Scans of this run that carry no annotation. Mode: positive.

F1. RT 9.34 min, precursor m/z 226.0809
203.1313 100
212.1383 56
212.0718 46
167.0210 34
214.0549 29
175.0371 23
131.0027 19
226.0836 18
149.0090 18
161.0417 17
206.0257 16
203.2580 15
188.0475 14
97.9939 13
212.1060 13
207.0164 13
201.0032 12
95.0893 12
212.9327 12
112.0507 11
185.0381 11
203.1017 11
221.1498 11
194.1237 11
199.0478 11
202.0498 11
112.9945 10
138.9379 10

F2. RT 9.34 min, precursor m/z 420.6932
341.1232 100
350.1284 45
332.1169 24
342.1306 7
419.1555 6
405.1205 6
375.1616 4
387.1099 4
343.1197 4
335.1039 4
366.1499 4
341.3654 3
291.0672 3
199.0363 3
359.1245 3
305.1056 3
353.1270 3
341.3387 3
351.1004 3
255.0995 3
345.0638 3
351.1393 3
375.6555 3
313.1398 2
296.2300 2
332.3191 2
229.0493 2
352.1942 2

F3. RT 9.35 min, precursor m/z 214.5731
203.0664 100
212.0694 35
161.0616 13
155.0869 12
203.2607 11
207.0383 10
185.0410 10
208.1841 10
114.1480 10
184.0375 9
205.0654 9
173.0431 9
191.0430 9
193.9431 9
154.1159 8
143.9956 8
183.0493 8
117.0019 8
142.0290 8
166.0303 8
84.9584 8
196.1333 8
203.2380 8
213.0493 8
166.0441 7
175.0333 7
165.0739 7
193.0615 7

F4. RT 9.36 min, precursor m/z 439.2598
341.1249 100
350.1244 34
341.0530 21
265.0724 17
387.1142 16
305.0735 16
313.1420 16
423.3563 14
332.2797 13
296.0851 13
351.1250 13
399.2411 13
86.0991 12
343.6913 12
375.6637 11
313.1987 10
342.1220 10
332.3219 10
369.2707 10
260.0452 10
314.1475 10
350.4090 10
298.0886 9
332.8839 9
177.0184 9
335.1220 9
225.1578 9
312.1145 9

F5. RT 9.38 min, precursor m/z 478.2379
250.1592 100
478.2402 40
251.1619 21
235.1357 17
252.1725 12
220.1130 9
234.1288 8
422.1773 5
355.1133 5
406.1487 5
316.2027 5
354.1111 5
363.1717 5
167.0747 5
318.2292 4
423.1818 4
319.1304 4
253.1767 4
196.1101 4
213.0519 4
457.8120 4
181.0863 4
175.0351 4
222.1230 4
241.0802 4
408.1598 3
328.0944 3
378.1167 3

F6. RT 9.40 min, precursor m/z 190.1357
188.1366 100
179.1328 79
166.0112 74
181.1332 66
167.9222 62
167.9759 55
120.9682 49
170.9587 49
185.0500 49
151.1729 42
150.9244 40
174.0765 32
108.9581 28
153.2007 26
170.1356 23
178.8184 23

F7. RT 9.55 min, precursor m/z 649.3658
254.1185 100
649.3627 28
338.1036 26
340.1174 14
404.1886 13
255.1283 12
403.1941 11
647.2586 10
402.1846 9
272.0530 8
562.6996 7
280.9019 7
310.1067 7
398.2595 6
604.6973 6
255.0814 6
386.8889 6
277.1923 6
284.0557 6
272.1327 5
370.1245 5
438.2442 5
605.2614 5
277.3484 5
341.1152 5
354.3885 5
380.2626 5
426.8303 5

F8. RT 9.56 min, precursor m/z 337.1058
337.1022 100
317.1828 13
308.8815 12
204.0694 10
207.0155 10
320.8695 10
294.1763 9
176.9935 9
175.0027 8
198.0032 8
261.2943 8
279.1928 8
166.9989 7
327.1787 7
272.8798 7
313.1428 7
187.0218 6
245.1105 6
183.0361 6
326.9012 6
153.9722 6
239.0546 6
317.2213 6
274.8226 5
312.9118 5
183.0116 5
310.9236 5
327.3996 5

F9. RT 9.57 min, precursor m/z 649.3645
254.1196 100
647.2644 52
338.1050 45
403.1897 44
105.0335 39
255.1218 36
402.1798 32
340.1157 27
649.3553 26
339.1127 21
647.4484 18
310.1087 18
633.7524 14
301.8605 13
402.0496 12
404.1908 12
481.2892 11
427.9589 11
548.2927 11
624.6367 11
462.1576 10
646.2340 10
646.3259 10
337.2272 10
583.0406 10
616.7367 10
646.8101 10
254.0789 9

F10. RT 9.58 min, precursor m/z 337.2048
337.2042 100
185.0156 29
132.9961 24
183.0362 24
320.8590 22
184.0471 21
198.9969 21
293.1809 20
181.0522 18
332.6555 18
165.0004 18
220.8908 17
189.0020 15
196.8778 15
181.0983 15
335.1739 15
169.0183 14
306.0835 14
142.9886 14
315.1017 14
128.9827 13
174.9854 13
203.0273 13
270.8928 13
297.3431 13
335.1151 13
187.0010 12
314.1429 12

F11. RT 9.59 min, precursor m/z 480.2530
252.1743 100
480.2553 60
424.1909 53
425.1961 26
196.1108 21
253.1786 11
318.2188 11
182.0934 10
184.1136 7
197.1237 6
251.0677 5
213.0527 5
185.1170 5
222.1292 4
264.0705 4
356.1268 4
215.0796 4
354.1134 4
412.1877 4
368.1367 3
411.1727 3
210.1271 3
174.1338 3
180.0769 3
258.1222 3
262.1585 3
220.1215 3
450.2278 3

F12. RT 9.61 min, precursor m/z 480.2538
252.1725 100
480.2531 60
424.1908 58
253.1792 26
425.1898 17
181.0869 16
196.1099 15
184.1149 9
182.0975 8
318.2274 8
197.1163 7
222.1307 7
198.1257 7
261.1509 6
213.0528 6
328.0940 6
368.1308 6
302.0959 5
183.1003 5
159.0687 5
319.2325 4
348.8353 4
412.4225 4
198.1507 4
301.0714 4
423.9810 4
254.0963 4
278.0527 4

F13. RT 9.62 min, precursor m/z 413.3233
413.3250 100
370.8803 12
147.1210 7
327.8824 6
239.1951 5
268.9523 5
199.1010 5
297.2272 5
372.3405 5
406.2297 5
319.2603 5
324.0945 4
357.4372 4
133.0637 4
370.0409 4
359.2813 4
361.1326 4
392.8442 4
411.1689 4
254.1178 4
321.2658 4
362.1282 4
265.1284 4
286.8355 4
352.0992 4
388.8864 4
146.0696 4
314.8810 4

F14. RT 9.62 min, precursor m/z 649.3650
254.1174 100
105.0342 22
649.3649 19
255.1228 18
338.1046 9
339.0975 5
396.2538 5
161.1334 3
328.1918 3
554.0040 3
166.0503 2
340.1218 2
452.3270 2
331.1395 2
412.9753 2
602.0316 2
617.6046 2
503.8084 2
272.0507 2
310.1128 2
457.8036 2

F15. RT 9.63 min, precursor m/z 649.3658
254.1156 100
105.0346 16
255.1169 16
649.3581 10
338.1008 8
340.1171 5
284.0557 4
396.2506 4
339.0969 4
166.0454 3
532.9401 3
455.2711 2
509.2809 2
337.1267 2
313.1536 2
453.9929 2
647.2822 2
214.0872 2

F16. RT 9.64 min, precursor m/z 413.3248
413.3227 100
269.1948 20
308.8831 12
319.1924 11
265.0923 11
367.4023 11
374.3527 11
385.8745 11
411.3388 10
299.0564 9
245.0623 9
388.8356 9
98.9748 9
136.0862 9
243.0937 8
373.8552 8
135.1186 8
267.8481 8
297.9518 8
368.8698 8
382.8623 7
320.8898 7
337.2108 7
361.8395 7
93.0738 7
273.2309 7
276.8625 7
307.0583 7

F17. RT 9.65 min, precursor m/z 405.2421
189.0542 100
255.1015 94
243.0992 93
405.2428 49
163.1498 37
175.0405 28
149.1316 26
281.1175 22
133.0642 20
269.1153 19
267.0972 18
393.0920 17
161.1334 16
229.0657 16
258.1160 15
295.1495 14
131.0524 13
107.0877 12
362.0638 12
397.3614 12
229.1948 11
257.1092 11
282.1136 11
159.0598 11
317.0979 11
361.0271 10
166.0803 9
203.0374 9

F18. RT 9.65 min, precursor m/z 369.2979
369.2986 100
348.8761 11
204.9173 10
343.9142 10
299.1263 10
111.1143 10
347.1053 10
359.8865 9
325.9008 9
111.0409 8
121.1023 8
358.2257 8
348.0397 8
333.1772 8
90.9708 7
217.0477 7
265.1269 7
308.8918 7
320.8878 7
326.9072 7
231.0590 6
296.0981 6
302.8839 6
345.0530 6
319.0662 6
324.8141 5
326.0118 5
330.0944 5

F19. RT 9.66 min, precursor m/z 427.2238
427.2202 100
425.3781 21
312.8535 15
340.3491 15
278.9748 13
392.1121 13
201.0457 12
366.1157 12
407.3705 12
413.1794 12
425.3412 12
373.1160 12
105.0329 11
121.0189 11
277.1670 11
330.8318 11
277.0983 11
364.7945 11
177.1694 10
196.0954 10
211.0144 10
215.1828 10
308.9013 10
362.7978 10
369.1001 10
177.0510 10
404.0729 10
379.0664 10

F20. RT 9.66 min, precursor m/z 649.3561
339.1136 100
254.1120 81
284.0546 48
105.0326 36
255.1161 30
340.1180 28
284.0858 17
242.0501 15
649.3621 15
310.0871 14
582.5378 14
260.0602 13
320.0868 13
256.1408 12
298.0705 12
401.6548 12
581.7363 12
308.0909 12
616.1650 12
313.1475 11
646.3579 11
190.0627 11
217.0516 11
266.0841 11
269.0722 11
471.1984 11
97.0499 10
295.0811 10

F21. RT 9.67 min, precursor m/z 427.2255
427.2278 100
425.3764 38
287.2441 15
269.2240 11
135.1142 9
163.1476 9
394.1367 8
260.9229 8
361.8549 8
321.8611 8
383.9266 8
247.2063 8
161.1340 7
137.1283 7
304.9858 7
149.1301 7
158.9697 7
249.1104 7
320.8710 7
232.2128 7
145.0969 6
167.0977 6
249.0886 6
264.8625 6
133.0996 6
368.9332 6
349.8543 6
153.0721 5

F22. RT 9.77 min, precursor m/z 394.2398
121.0287 100
325.2059 15
353.2812 14
343.2330 12
155.9120 9
300.8546 9
203.9643 9
160.0452 8
121.0025 8
330.0464 8
133.1101 7
327.1681 7
350.1870 7
320.8764 7
331.0500 7
337.1701 7
350.0533 7
326.1534 6
346.9751 6
337.0768 6
365.3950 6
184.8882 5
122.0338 5
327.3121 5
376.9311 5
309.1045 4
306.3727 4
333.8519 4

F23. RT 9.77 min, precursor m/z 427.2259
427.2199 100
391.4690 11
387.4578 10
399.3653 9
252.1938 9
284.8980 9
360.8564 9
348.0386 8
405.3279 8
177.0494 8
398.1412 8
189.0508 8
321.8943 8
343.8317 8
270.8893 7
127.0422 6
183.1032 6
248.0519 6
385.2307 6
425.0177 6
213.0592 6
350.3085 6
369.8432 6
339.8946 6
334.0103 5
344.2241 5
347.4030 5
313.1447 5

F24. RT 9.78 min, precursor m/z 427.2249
427.2217 100
287.1622 10
402.9193 6
404.6644 6
329.8933 6
348.4090 5
389.8539 5
425.3440 5
169.0266 5
366.8456 5
220.9138 5
394.4623 5
135.0932 5
125.0370 4
237.1114 4
341.2133 4
396.4315 4
177.0449 4
230.9223 4
330.2263 4
347.7967 4
176.0506 4
425.3797 4
172.9353 4
312.8391 4
361.0575 4
136.9132 4
253.1980 4

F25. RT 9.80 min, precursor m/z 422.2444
422.2439 100
243.1097 22
359.2325 18
189.0535 17
131.0505 16
203.0690 15
259.0962 15
411.2744 14
304.8733 12
147.0453 11
393.3058 10
97.0292 10
227.0826 10
350.2267 10
223.0908 9
358.8412 9
284.1270 9
332.7293 9
137.1335 8
350.9567 8
411.8197 8
412.2846 8
339.1128 8
420.2619 8
335.2054 8
341.2145 8
403.0755 8
183.1041 8

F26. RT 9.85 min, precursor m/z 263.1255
240.1095 100
249.1123 38
168.0440 25
252.1171 18
198.0649 16
177.0502 15
241.1167 10
178.0485 7
230.0955 6
231.1001 6
260.1196 5
261.1255 5
159.0375 4
179.0535 4
259.1214 4
239.0077 4
156.9342 4
252.0307 4
195.9523 4
200.0591 4
191.0536 4
239.1045 4
123.0041 3
244.2993 3
263.1221 3
222.1026 3
221.0076 3
192.0424 3

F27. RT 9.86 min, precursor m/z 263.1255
240.1107 100
249.1147 45
258.1172 11
177.0517 10
178.0444 9
199.0689 9
222.1007 8
231.1120 7
198.0679 7
252.1164 7
232.0878 7
241.1135 6
175.9830 6
197.0798 6
161.0369 5
216.9680 5
167.8859 5
171.0403 5
159.0906 4
159.2053 4
242.1058 4
252.3022 4
157.0339 4
165.0633 4
169.0228 4
184.9325 4
200.9638 4
207.0720 4

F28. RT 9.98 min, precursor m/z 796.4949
594.3791 100
594.8817 75
595.3821 26
595.8831 4
523.8338 3
597.8944 3
596.3715 3
580.3862 3
597.3914 3
427.2263 2
594.9761 2
410.7511 2

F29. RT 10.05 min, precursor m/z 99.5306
97.0097 100
97.0261 48
87.0081 39
98.0142 38
88.0192 30
79.0178 26

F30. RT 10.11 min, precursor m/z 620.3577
620.3591 100
86.0963 14
120.0801 9
493.7819 9
465.2388 8
549.2402 7
405.1572 7
551.8077 6
484.7702 6
556.3092 6
543.2512 6
379.2587 5
467.2246 5
356.6661 5
274.1160 5
298.1499 5
331.9440 5
483.2625 5
606.3538 5
87.0996 5
436.7528 5
508.9814 5
539.2885 5
557.6903 5
577.7305 5
579.3157 5
363.6914 4
501.2020 4

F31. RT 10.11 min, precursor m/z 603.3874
603.3865 100
86.0961 69
120.0800 39
589.3949 26
546.8510 25
529.8544 22
87.0993 19
324.2257 18
546.8946 17
499.2106 14
290.0533 14
346.2170 13
546.8127 12
535.7809 12
547.8539 12
588.2256 11
211.1405 11
431.2122 11
527.2056 11
399.2591 10
476.3136 10
557.7941 10
332.2236 10
415.7621 10
530.3448 10
589.8821 10
532.9275 10
595.3938 10

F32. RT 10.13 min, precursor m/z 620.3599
620.3580 100
618.8547 26
86.0948 13
120.0825 13
493.2786 10
253.0886 8
617.3805 7
418.2343 7
465.2376 7
412.1181 7
606.3681 7
547.8152 6
515.2686 6
606.8533 5
334.0726 5
393.9719 5
496.2898 5
517.2438 5
594.7248 5
597.8497 5
386.1737 5
429.1744 4
546.8190 4
252.1184 4
296.1533 4
505.3901 4
203.0778 4
243.1545 4

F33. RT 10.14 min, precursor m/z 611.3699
611.3708 100
540.8315 2
410.7527 2
597.3730 1
484.7833 1
467.2946 1
362.2321 1
484.2946 1
427.7472 1
428.2500 1
314.6891 1
354.2177 1
411.2508 1
541.3353 1
467.7963 1
419.2437 1
597.8807 1
424.7453 1
436.2614 1
415.7395 1
367.7257 1
319.6839 1
301.1466 1
402.2419 1
433.2383 1

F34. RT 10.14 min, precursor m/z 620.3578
620.3550 100
618.8507 48
86.0971 19
465.2446 18
550.8160 14
493.2301 14
540.0016 13
500.1833 13
313.1503 11
493.2624 11
120.0798 10
450.2337 10
404.1732 9
544.6769 9
515.2408 9
164.1403 8
616.9023 8
337.6511 8
368.1895 8
483.8298 7
250.0845 7
415.9780 7
300.8293 7
403.1771 7
508.3189 7
128.8521 7
244.1280 7
269.0047 7

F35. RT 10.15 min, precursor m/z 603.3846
603.3816 100
86.0963 63
589.3845 34
547.8544 21
120.0765 21
547.3604 20
535.8488 19
592.3889 19
419.7582 14
589.9048 13
211.1395 12
324.2366 11
546.8283 11
214.1042 11
248.0995 11
402.7678 11
578.3580 11
584.7264 10
166.1476 10
398.2268 10
406.7785 10
580.8199 10
430.8240 10
558.4202 10
575.1189 10
352.7180 9
462.8344 9
225.1362 9

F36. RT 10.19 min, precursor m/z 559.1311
559.1314 100
373.0968 4
374.1012 2
372.0988 2
225.0473 2
357.0667 2
371.0999 2
223.0626 1
301.0599 1
299.0645 1
227.0399 1
224.0638 1
226.0435 1
375.0950 1
297.0865 1
285.0125 1
287.0032 1
355.0651 1

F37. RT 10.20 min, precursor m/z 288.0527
288.0521 100
281.0272 42
225.0424 31
241.0295 13
211.0112 8
243.0034 8
187.0138 8
167.0563 6
261.0381 6
202.8982 6
280.0288 5
282.0151 5
281.2789 5
251.0519 4
285.1706 4
168.9874 4
207.0289 4
149.0396 4
223.0374 4
276.1396 4
169.0351 4
214.8589 4
151.0238 4
166.9973 4
252.0448 4
281.9590 4
152.0279 3
185.0179 3

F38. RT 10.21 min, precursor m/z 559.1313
559.1306 100
373.0993 6
225.0604 3
301.0635 2
357.0661 2
223.0631 2
227.0412 2
372.1032 1
371.1001 1
374.0987 1
299.0628 1
288.0518 1
224.0652 1
287.0025 1
226.0476 1
285.0089 1
375.0952 1
358.0674 1
355.0679 1
447.1213 1
300.0635 1
297.0810 1

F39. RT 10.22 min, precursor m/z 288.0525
288.0512 100
281.0267 18
225.0433 16
282.0221 15
224.9905 8
169.0364 6
223.0254 6
280.0308 6
243.0016 5
279.0533 4
263.8892 4
210.8060 4
226.9981 3
90.9771 3
204.1533 3
260.0539 3
261.0124 3
223.0602 3
253.0554 3
272.2750 3
282.6937 3
252.0349 3
130.9827 3
232.0458 3

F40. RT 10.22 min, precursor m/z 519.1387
299.0617 100
167.0537 33
415.0406 33
503.1086 31
344.9680 30
301.0588 29
516.2794 26
288.0500 22
300.0619 20
225.0408 18
281.0458 17
504.1075 14
436.3297 14
359.0187 13
458.3200 13
168.0672 13
417.0491 13
239.1025 12
267.0023 12
302.0526 12
266.0255 11
379.1077 11
147.0627 10
516.0980 10
229.0906 10
505.0928 10
326.9623 9
361.2054 9

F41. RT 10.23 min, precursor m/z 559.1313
559.1313 100
373.1012 6
372.1019 2
371.1005 2
225.0605 2
301.0623 2
223.0616 2
374.0974 2
357.0667 1
355.0689 1
300.0648 1
287.0067 1
356.0685 1
299.0631 1
358.0714 1
285.0199 1
375.0945 1
286.0079 1
298.0815 1
226.0442 1
227.0384 1
224.0615 1

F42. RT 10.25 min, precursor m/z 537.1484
371.1047 100
285.0103 43
372.1035 40
252.1708 38
355.0699 38
356.0718 37
303.0263 35
223.0624 29
225.0401 28
299.0592 21
300.0623 19
186.9478 15
359.2517 15
489.5555 13
438.7361 13
286.0156 12
300.0359 12
267.0024 12
337.1043 12
282.0584 12
373.1010 12
381.2984 11
535.0626 11
280.8586 11
333.0221 11
252.2421 11
359.0281 11
268.9885 10

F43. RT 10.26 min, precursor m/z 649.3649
254.1176 100
105.0329 19
255.1204 14
649.3571 11
339.1111 9
338.1014 6
166.0502 4
284.0549 4
288.0505 3
106.0350 3
396.2542 3
324.0890 3
329.1947 3
253.9863 2
325.1409 2

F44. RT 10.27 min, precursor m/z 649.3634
254.1175 100
105.0329 17
649.3596 11
255.1201 9
396.2545 7
254.0833 5
166.0476 3
284.0518 2
339.1130 2

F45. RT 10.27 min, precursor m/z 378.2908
378.2934 100
112.0288 45
341.3011 26
359.2416 14
357.1974 14
339.1794 14
267.2714 12
357.2334 12
259.1199 10
149.0628 9
223.0504 8
235.1236 8
247.0481 8
95.0855 8
223.0176 8
244.9558 8
363.1599 8
341.2189 7
157.0185 7
217.1544 7
312.8800 6
182.9939 6
337.1654 6
376.1958 6
170.9926 6
231.0503 6
340.1759 6
358.2047 6

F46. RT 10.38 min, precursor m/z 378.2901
378.2933 100
359.2496 38
341.3062 27
223.0490 26
149.0125 18
267.2646 14
359.3189 13
131.0014 9
95.0871 9
342.3040 8
341.2378 8
112.0285 7
254.1669 7
167.0191 7
360.2504 6
232.1645 5
123.1162 5
266.1432 5
85.1033 4
268.2587 4
226.0489 4
358.1806 4
109.1077 4
203.0587 3
251.1362 3
127.1478 3
188.1271 3
219.0113 3

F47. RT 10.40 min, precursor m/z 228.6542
175.0367 100
226.1515 54
149.0137 46
173.0608 36
214.0589 35
173.0965 28
196.1339 21
131.0034 20
211.1215 20
159.0452 19
164.9697 19
221.9105 18
199.0414 18
99.1164 17
201.0938 16
187.0660 16
213.0525 16
160.0463 15
129.0649 14
131.0878 13
83.0813 12
131.0407 12
137.9599 12
187.0363 12
145.9561 12
183.0901 11
226.9378 11
201.0554 9

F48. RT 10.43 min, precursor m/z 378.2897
378.2901 100
359.2466 27
341.2343 19
267.2705 14
341.3056 13
112.0279 12
149.0125 10
360.2462 10
95.0878 6
359.3174 6
131.0014 6
245.1597 5
323.2247 5
85.1002 4
109.1053 4
259.0926 4
254.1638 4
342.2400 3
223.0462 3
360.2163 3
167.0231 3
361.2533 3
97.1096 3
342.3039 2
313.1493 2
127.1400 2
131.0651 2
255.1600 2

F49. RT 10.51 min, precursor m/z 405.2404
405.2428 100
243.1013 32
227.0710 11
244.1038 4
373.2379 4
197.0609 3
345.2545 3
356.8147 3
228.0699 3
350.9430 3
211.0713 2
286.0937 2
161.1266 2
189.0489 2
345.8449 2
367.1195 2
225.0721 2
382.8786 2
382.8144 2
181.0608 2
248.0900 2
343.8506 2
229.0907 2
110.1071 2
187.0492 2
213.0585 2
361.9462 2
198.0572 2

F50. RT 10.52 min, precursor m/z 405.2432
405.2437 100
243.1004 48
244.1056 7
227.0679 6
403.1865 5
226.0908 3
357.1800 3
168.9926 3
282.1728 3
280.8152 3
156.0617 2
330.0129 2
217.1704 2
165.9825 2
233.9258 2
93.0509 2
165.0611 2
281.1161 2
374.2185 2
153.0650 2
166.0423 2
184.0869 2
187.1192 2
103.0438 2
111.1124 2
159.1154 2
189.0546 2
276.1213 2

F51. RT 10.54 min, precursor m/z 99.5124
97.0096 100
88.0225 57
78.9968 42
79.0189 21

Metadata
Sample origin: Citrus sinensis
Acquired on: maXis 4G
Preparation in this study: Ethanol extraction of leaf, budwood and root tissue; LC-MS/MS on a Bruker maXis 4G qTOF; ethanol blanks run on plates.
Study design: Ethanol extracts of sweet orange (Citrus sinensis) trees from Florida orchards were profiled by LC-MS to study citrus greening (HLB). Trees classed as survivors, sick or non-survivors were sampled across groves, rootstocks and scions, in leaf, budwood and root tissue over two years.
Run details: strain: Parson Brown scion; setting: orchard grove; material: Roots; extract: ethanol; genotype: rootstock Sour Orange; disease rating: 0.5
Dataset: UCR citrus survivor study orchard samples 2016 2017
